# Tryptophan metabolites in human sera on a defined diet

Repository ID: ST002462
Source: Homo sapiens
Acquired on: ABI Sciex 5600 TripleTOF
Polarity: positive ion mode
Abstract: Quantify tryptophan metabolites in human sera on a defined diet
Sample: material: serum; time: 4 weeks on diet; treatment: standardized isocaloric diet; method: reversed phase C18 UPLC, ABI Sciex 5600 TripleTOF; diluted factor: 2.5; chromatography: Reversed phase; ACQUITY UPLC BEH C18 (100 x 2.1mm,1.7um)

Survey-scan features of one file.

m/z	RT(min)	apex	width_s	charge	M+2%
171.118	6.33	9.0e2	11	-	-
218.046	6.33	8.3e2	11	-	-
217.129	6.33	8.2e2	14	-	-
153.038	6.37	1.3e3	11	-	-
252.185	6.37	9.2e2	14	-	-
206.102	6.44	1.7e3	11	-	-
241.131	6.56	7.3e3	12	-	-
87.050	6.56	9.4e2	11	-	-
242.051	6.56	9.0e2	12	-	-
171.013	6.56	8.5e2	12	-	-
303.208	6.60	4.8e3	7	1	-
299.179	6.75	1.9e3	16	-	-
173.097	6.75	1.1e3	9	-	-
155.086	6.75	9.4e2	14	-	-
241.168	6.75	7.9e2	14	-	-
153.037	6.79	1.5e3	11	-	-
227.047	6.79	7.4e2	14	-	-
186.077	6.83	8.7e2	69	-	-
184.152	6.86	5.7e3	9	-	-
68.016	6.98	1.2e3	94	-	-
158.976	7.02	2.3e3	71	-	-
273.198	7.02	1.4e3	16	-	-
310.236	7.02	1.3e3	14	-	-
180.114	7.21	3.9e3	14	-	-
134.102	7.21	1.3e3	9	-	-
176.088	7.25	2.7e3	7	-	-
130.076	7.25	2.3e3	7	-	-
301.153	7.25	1.3e3	11	-	-
391.277	7.25	7.9e2	11	-	-
185.134	7.29	1.2e3	11	-	-
255.186	7.29	7.6e2	7	-	-
311.182	7.36	1.4e3	18	-	-
195.120	7.40	1.2e3	14	-	-
171.118	7.44	1.6e4	9	-	-
313.198	7.44	1.4e4	14	-	-
211.116	7.44	1.2e4	9	-	-
125.107	7.44	1.1e4	9	-	-
283.082	7.44	5.7e3	9	1	-
97.109	7.44	3.6e3	9	-	-
187.115	7.44	2.6e3	7	-	-
